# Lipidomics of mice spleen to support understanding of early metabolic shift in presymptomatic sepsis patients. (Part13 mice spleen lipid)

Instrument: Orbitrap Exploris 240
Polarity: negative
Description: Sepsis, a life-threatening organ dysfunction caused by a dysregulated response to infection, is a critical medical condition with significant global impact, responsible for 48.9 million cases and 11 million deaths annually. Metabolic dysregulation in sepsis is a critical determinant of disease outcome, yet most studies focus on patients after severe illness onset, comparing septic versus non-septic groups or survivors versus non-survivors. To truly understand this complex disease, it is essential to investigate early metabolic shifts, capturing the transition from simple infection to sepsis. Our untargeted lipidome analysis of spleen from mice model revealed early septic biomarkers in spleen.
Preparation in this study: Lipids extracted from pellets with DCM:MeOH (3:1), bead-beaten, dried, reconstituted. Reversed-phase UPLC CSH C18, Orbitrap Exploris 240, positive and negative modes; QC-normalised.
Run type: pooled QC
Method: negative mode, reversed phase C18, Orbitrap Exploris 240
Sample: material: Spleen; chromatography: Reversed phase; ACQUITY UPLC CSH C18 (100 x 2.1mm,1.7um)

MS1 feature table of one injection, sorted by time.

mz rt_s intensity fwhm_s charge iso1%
831.111 315 1.1e6 9 - -
595.100 315 4.8e5 7 1 50
833.034 317 1.7e6 8 1 60
815.140 317 1.1e6 7 - -
802.121 317 1.0e6 8 - -
849.110 317 6.0e5 5 - -
876.037 317 5.5e5 8 1 78
928.013 317 5.0e5 6 1 85
901.039 317 4.3e5 7 - -
818.141 317 3.0e5 6 - -
653.088 317 2.9e6 5 - -
654.088 317 2.1e6 5 1 56
744.051 317 1.8e6 6 1 76
803.121 317 1.1e6 7 1 66
891.009 317 8.1e5 7 1 70
242.944 317 8.0e5 46 - -
866.007 317 5.3e5 7 1 75
744.026 317 5.1e5 5 - -
201.071 317 4.8e5 5 - -
781.066 317 4.3e5 6 - -
851.107 317 4.1e5 6 - -
811.128 318 2.4e6 6 1 70
203.087 318 2.1e6 6 - -
203.074 318 8.5e5 5 - -
832.111 318 7.9e5 8 - -
827.094 318 7.1e5 5 1 60
879.114 318 3.0e5 8 - -
888.062 318 2.9e6 8 1 77
816.143 318 8.3e5 7 1 78
864.103 318 8.0e5 6 - -
843.025 318 3.2e5 5 - -
835.110 319 3.9e5 6 - -
657.087 319 3.1e5 5 - -
902.037 319 3.0e5 3 - -
745.549 320 5.7e5 7 - -
828.152 320 4.4e5 8 - -
808.036 320 3.7e5 5 1 70
806.497 322 1.2e6 7 1 49
898.559 322 1.0e6 6 1 48
924.057 322 6.6e5 7 1 86
905.128 322 5.5e5 7 1 81
949.161 322 4.9e5 6 1 80
934.080 322 3.8e5 5 1 92
820.069 322 3.7e5 11 1 56
727.107 323 3.6e5 8 - -
871.143 323 3.4e5 6 1 73
729.178 324 2.2e6 11 1 68
655.066 324 8.8e5 6 1 57
846.154 324 2.8e5 8 1 76
1007.148 324 2.3e6 7 1 90
956.152 324 2.2e6 6 1 93
1430.272 324 3.7e5 6 1 79
1024.015 324 3.3e5 6 1 45
240.059 324 3.2e5 15 - -
874.051 324 2.9e5 8 - -
875.148 325 2.6e6 6 1 71
741.213 325 9.0e5 6 1 66
952.140 325 4.1e5 6 - -
314.078 325 3.5e5 6 - -
863.158 325 3.3e5 6 1 77
983.050 325 3.3e5 7 1 94
797.165 325 2.9e5 14 1 56
929.132 326 2.9e6 6 1 78
939.160 326 1.5e6 5 1 87
1030.047 326 1.5e6 7 1 64
842.127 326 1.4e6 6 1 69
1028.049 326 1.3e6 7 1 89
371.066 326 1.2e6 5 1 33
1018.020 326 1.2e6 6 1 82
785.180 326 8.6e5 7 1 61
298.047 326 7.4e5 5 - -
882.056 326 6.5e5 6 - -
793.171 326 5.8e5 5 1 67
835.166 326 4.6e5 5 1 63
299.043 326 4.6e5 5 - -
1038.078 326 4.4e5 8 1 83
985.050 326 3.7e5 5 - -
1448.331 326 3.6e5 6 1 113
827.226 326 3.0e5 6 1 66
832.099 326 3.0e6 7 1 65
814.040 326 1.7e6 8 1 56
1020.018 326 1.7e6 6 1 64
812.041 326 1.4e6 8 1 65
849.112 326 1.2e6 6 1 83
1438.303 326 6.7e5 6 1 104
224.028 326 6.1e5 5 1 15
883.056 326 6.0e5 8 - -
1419.379 326 4.3e5 6 1 113
225.025 326 3.8e5 6 - -
445.084 326 3.6e5 13 1 39
872.052 326 3.3e5 6 1 62
810.035 328 3.7e5 17 1 55
799.140 330 5.5e5 16 1 76
818.069 330 3.0e5 9 - -
999.130 331 3.4e5 5 1 77
909.087 331 2.8e5 6 - -
953.122 332 1.9e6 7 - -
955.121 332 1.3e6 7 1 49
876.038 332 7.0e5 6 1 68
745.171 332 6.6e5 4 - -
895.085 332 6.6e5 11 - -
886.053 332 6.0e5 27 1 54
831.112 332 5.6e5 7 - -
832.513 332 5.2e5 9 1 56
793.136 332 4.4e5 5 1 33
925.505 332 3.3e5 5 1 49
815.139 332 9.2e5 6 1 72
653.088 332 7.3e5 5 1 49
744.208 332 4.8e5 3 1 71
928.013 332 4.7e5 6 1 88
744.226 332 4.7e5 5 1 76
798.528 332 3.8e5 7 1 45
203.082 332 3.1e5 5 - -
1487.287 333 1.3e6 4 1 138
671.099 333 9.8e5 6 1 60
811.128 333 8.3e5 5 1 69
203.087 333 5.9e5 7 - -
892.011 333 5.4e5 5 - -
930.014 333 5.3e5 7 1 48
802.123 333 4.7e5 6 - -
866.007 333 3.9e5 7 1 82
744.051 333 3.4e5 6 - -
833.035 333 9.4e5 7 1 84
893.010 333 6.4e5 6 1 77
891.008 333 5.9e5 7 - -
901.039 333 4.1e5 7 1 68
938.042 333 3.3e5 6 1 72
819.137 335 3.3e5 10 1 69
219.845 337 4.2e5 29 - -
884.054 337 9.4e5 27 1 63
896.086 338 4.3e5 27 - -
1018.020 339 2.1e6 6 1 86
882.059 339 7.0e5 11 1 78
1066.026 339 4.4e5 6 1 70
1055.994 339 3.2e5 6 1 67
1020.018 339 2.7e6 7 1 76
1007.148 339 2.7e6 8 1 91
956.153 339 2.6e6 7 1 83
929.132 339 2.2e6 9 1 75
849.111 339 1.4e6 7 1 76
985.050 339 7.4e5 6 1 64
983.051 339 6.2e5 7 1 86
965.157 339 3.6e5 6 - -
1064.027 339 3.2e5 6 1 94
1055.130 340 6.2e5 5 1 68
877.152 340 5.3e5 9 - -
206.973 341 3.1e6 11 1 6
249.978 341 1.6e6 3 - -
235.926 341 1.5e6 3 - -
902.112 341 1.2e6 3 1 74
1052.130 341 6.4e5 3 1 95
964.076 341 5.6e5 3 1 70
239.949 341 5.5e5 4 - -
1036.086 341 5.4e5 3 1 86
231.932 341 4.9e5 3 - -
1055.064 341 4.6e5 3 - -
221.025 341 4.5e5 7 - -
225.897 341 4.2e5 4 - -
1026.057 341 4.0e5 4 1 88
1057.065 341 3.3e5 3 - -
1098.041 341 2.9e5 3 1 94
883.534 341 2.9e6 7 1 51
256.955 342 4.3e5 24 - -
1014.086 342 3.5e5 3 1 81
833.518 343 3.9e5 7 1 47
760.492 343 3.2e5 7 1 44
779.116 344 1.7e6 5 1 64
782.497 344 1.6e6 7 1 46
860.110 344 1.2e6 7 1 87
802.121 344 4.4e5 7 - -
843.006 344 3.9e5 8 1 67
807.137 344 3.6e5 5 - -
821.533 344 3.6e5 6 1 41
808.134 344 3.1e5 4 1 81
806.140 344 3.0e5 3 - -
863.105 344 3.0e5 6 - -
857.132 345 2.1e6 6 1 70
848.040 345 1.6e6 7 1 67
824.544 345 1.2e6 7 1 43
893.088 345 8.6e5 20 - -
869.004 345 6.8e5 7 - -
810.507 345 5.1e5 6 1 45
793.135 345 4.9e5 5 1 33
827.983 345 3.5e5 6 1 73
653.089 345 3.4e5 7 1 66
948.023 345 2.9e5 5 1 73
838.011 345 1.7e6 7 1 58
747.115 345 1.7e6 4 1 51
727.107 345 1.3e6 6 - -
874.560 345 1.2e6 13 1 56
655.067 345 1.1e6 5 1 61
870.001 345 1.1e6 7 1 65
728.108 345 9.8e5 6 - -
919.074 345 6.6e5 5 1 91
858.069 345 6.1e5 5 - -
801.120 345 4.8e5 6 - -
917.098 345 3.6e5 5 1 57
669.120 345 2.8e5 7 - -
979.130 346 1.0e6 5 1 74
952.051 346 9.3e5 5 1 65
853.135 346 9.0e5 5 1 78
944.019 346 8.0e5 5 1 78
729.109 346 7.6e5 5 1 41
774.529 346 7.5e5 8 1 41
880.153 346 6.0e5 5 1 86
937.998 346 5.8e5 5 1 66
829.980 346 5.8e5 6 1 52
943.025 346 5.0e5 5 - -
988.030 346 4.1e5 5 1 73
929.968 346 3.9e5 6 1 66
962.080 346 3.7e5 5 1 66
951.137 346 3.5e5 5 - -
979.996 346 3.1e5 5 1 78
942.024 347 5.1e5 6 - -
210.950 347 4.4e5 36 - -
595.101 349 2.9e5 6 1 60
935.126 349 9.8e5 8 1 48
952.139 349 6.4e5 9 - -
823.114 349 6.0e5 7 1 47
966.159 349 5.0e5 7 1 84
1055.129 349 4.5e5 7 1 70
983.126 349 3.6e5 16 1 55
1080.034 349 3.5e5 5 1 52
1064.028 349 3.4e5 7 1 90
1038.078 350 2.0e6 7 1 91
983.052 350 8.2e5 6 1 77
821.114 350 7.3e5 7 - -
822.116 350 6.5e5 6 - -
965.157 350 5.0e5 7 - -
731.065 350 4.4e5 5 1 57
1043.019 350 3.6e5 6 1 100
1055.993 350 3.4e5 5 1 67
1026.062 350 3.2e5 6 1 71
849.111 350 2.4e6 7 1 80
876.148 350 1.3e6 8 1 81
733.549 351 3.7e5 7 1 48
808.513 352 7.0e5 10 1 49
778.044 352 2.1e6 5 1 60
788.073 352 1.6e6 5 1 60
782.041 352 9.7e5 5 1 44
770.013 352 6.6e5 5 1 66
768.016 352 5.4e5 5 1 56
798.102 352 5.3e5 5 1 55
741.155 352 3.9e5 5 1 65
902.113 353 3.9e5 8 - -
893.089 354 6.8e5 5 - -
859.534 354 6.2e5 7 1 49
895.086 354 4.5e5 8 - -
758.498 356 6.4e5 7 1 48
904.115 356 3.7e5 11 - -
903.979 356 3.3e5 7 - -
802.122 357 1.1e6 7 - -
832.112 357 8.0e5 7 - -
833.034 357 5.5e5 7 1 64
1470.275 357 3.6e5 4 1 108
873.097 357 2.9e5 5 - -
800.544 358 1.8e6 9 1 51
653.088 358 6.2e5 6 - -
826.061 358 4.2e5 6 1 62
914.011 358 3.4e5 7 1 83
909.089 358 3.2e5 7 1 78
790.049 358 2.9e5 4 - -
938.044 358 2.9e5 6 1 56
671.099 358 1.7e6 6 1 62
815.140 358 7.5e5 7 - -
811.128 358 6.7e5 6 1 71
816.141 358 6.4e5 7 - -
905.113 358 5.9e5 8 1 59
654.088 358 4.9e5 5 - -
876.039 358 4.1e5 6 1 82
828.154 358 4.1e5 5 1 51
744.227 358 4.1e5 5 1 74
791.238 358 3.5e5 5 - -
655.087 358 3.5e5 6 1 38
888.062 359 2.0e6 7 1 70
893.009 359 7.8e5 7 1 54
833.111 359 7.5e5 7 1 51
891.009 359 6.6e5 7 1 73
905.976 359 6.0e5 7 1 59
903.116 359 4.7e5 9 - -
928.016 359 3.6e5 6 1 73
786.110 359 3.0e5 6 - -
904.981 359 2.8e5 8 - -
831.112 360 7.9e5 7 - -
866.008 360 4.9e5 8 1 73
1090.015 362 3.9e5 4 - -
1088.015 362 3.0e5 4 1 74
856.040 362 2.6e6 3 1 47
854.042 362 2.1e6 3 1 70
846.011 362 8.1e5 3 1 65
874.100 362 6.2e5 3 1 70
844.014 362 5.3e5 3 1 74
1069.095 362 4.2e5 5 1 89
864.069 363 1.8e6 3 1 74
817.149 363 8.2e5 5 1 58
746.170 364 2.9e6 3 1 64
786.508 364 1.6e6 7 1 53
750.167 364 3.8e5 3 - -
968.101 364 2.5e6 15 - -
967.104 364 2.3e6 15 - -
970.099 364 9.5e5 14 - -
824.547 364 7.0e5 6 - -
493.069 364 2.9e5 3 - -
669.121 365 7.2e5 3 - -
667.140 365 6.1e5 4 - -
773.206 365 1.5e6 5 1 68
639.126 365 1.2e6 6 - -
640.130 365 1.1e6 3 1 55
567.087 365 9.3e5 4 - -
976.135 366 2.3e6 6 1 75
932.133 366 1.0e6 7 - -
1018.083 366 6.4e5 4 - -
946.203 367 1.5e6 6 - -
945.202 367 1.5e6 7 - -
912.194 367 1.3e6 7 1 85
713.145 367 1.1e6 5 - -
911.196 367 9.7e5 7 - -
461.116 367 7.7e5 8 - -
581.140 367 6.6e5 7 - -
248.900 367 4.5e5 12 - -
243.053 367 1.1e6 8 - -
997.162 367 7.7e5 8 - -
939.213 367 7.6e5 5 - -
999.163 367 7.5e5 4 - -
990.209 367 7.2e5 8 - -
311.169 367 4.7e5 5 - -
203.074 368 1.2e6 8 - -
317.072 368 1.0e6 7 - -
219.308 368 8.0e5 7 - -
227.496 368 7.1e5 8 - -
219.807 368 7.1e5 5 - -
227.022 368 5.6e5 6 - -
299.043 369 2.1e6 6 - -
897.204 369 2.1e6 8 1 47
655.158 369 1.4e6 7 1 54
857.205 369 9.1e5 6 - -
201.071 369 8.6e5 6 - -
736.494 369 8.1e5 5 - -
899.147 369 7.6e5 6 - -
219.557 369 7.1e5 6 - -
288.936 369 5.1e5 12 - -
203.087 369 3.1e6 15 - -
902.217 369 1.9e6 6 - -
957.123 369 9.2e5 13 - -
998.159 369 7.4e5 10 - -
1016.086 369 6.7e5 8 - -
219.301 369 6.5e5 6 - -
315.058 369 6.3e5 4 - -
219.801 369 5.9e5 6 - -
298.047 370 2.6e6 6 - -
969.103 370 1.8e6 15 - -
931.134 370 1.3e6 9 - -
995.049 370 9.9e5 7 1 94
440.889 370 5.3e5 10 - -
849.113 371 9.7e5 3 1 43
971.101 371 7.6e5 15 - -
805.195 371 7.0e5 6 - -
1018.086 371 5.6e5 4 - -
956.123 371 1.4e6 15 - -
876.148 371 5.5e5 4 - -
1007.148 371 5.0e5 5 - -
863.162 372 1.7e6 5 - -
994.045 372 1.1e6 10 - -
803.198 372 9.3e5 14 - -
997.048 372 5.6e5 5 - -
864.164 373 1.6e6 4 1 78
823.549 373 9.6e5 6 1 60
804.195 373 9.0e5 6 - -
952.175 373 1.0e6 12 - -
966.104 374 2.5e6 25 - -
445.084 374 3.7e5 3 - -
801.546 375 3.7e5 3 - -
311.169 375 3.3e5 5 - -
756.175 376 7.2e5 9 - -
742.154 376 5.1e5 10 - -
667.140 376 4.4e5 9 - -
639.127 376 2.6e6 7 - -
641.126 376 1.3e6 6 - -
830.094 376 9.5e5 8 - -
757.173 376 7.0e5 8 - -
567.087 376 5.2e5 8 - -
726.142 376 4.5e5 7 - -
773.204 376 4.5e5 7 - -
417.071 377 1.1e6 5 1 34
389.076 377 8.0e5 7 - -
1422.261 377 6.2e5 3 - -
813.134 377 4.1e5 5 - -
755.176 378 1.1e6 8 - -
594.074 378 7.2e5 5 - -
1367.351 378 2.9e6 6 - -
749.165 378 1.7e6 9 1 43
640.129 378 1.7e6 6 - -
642.125 378 5.8e5 7 - -
769.191 378 5.6e5 4 1 61
1420.262 378 4.7e5 5 - -
821.065 379 2.1e6 7 1 50
805.103 379 2.0e6 6 1 47
828.094 379 1.6e6 8 1 68
849.112 379 8.6e5 8 1 84
773.067 379 6.7e5 6 - -
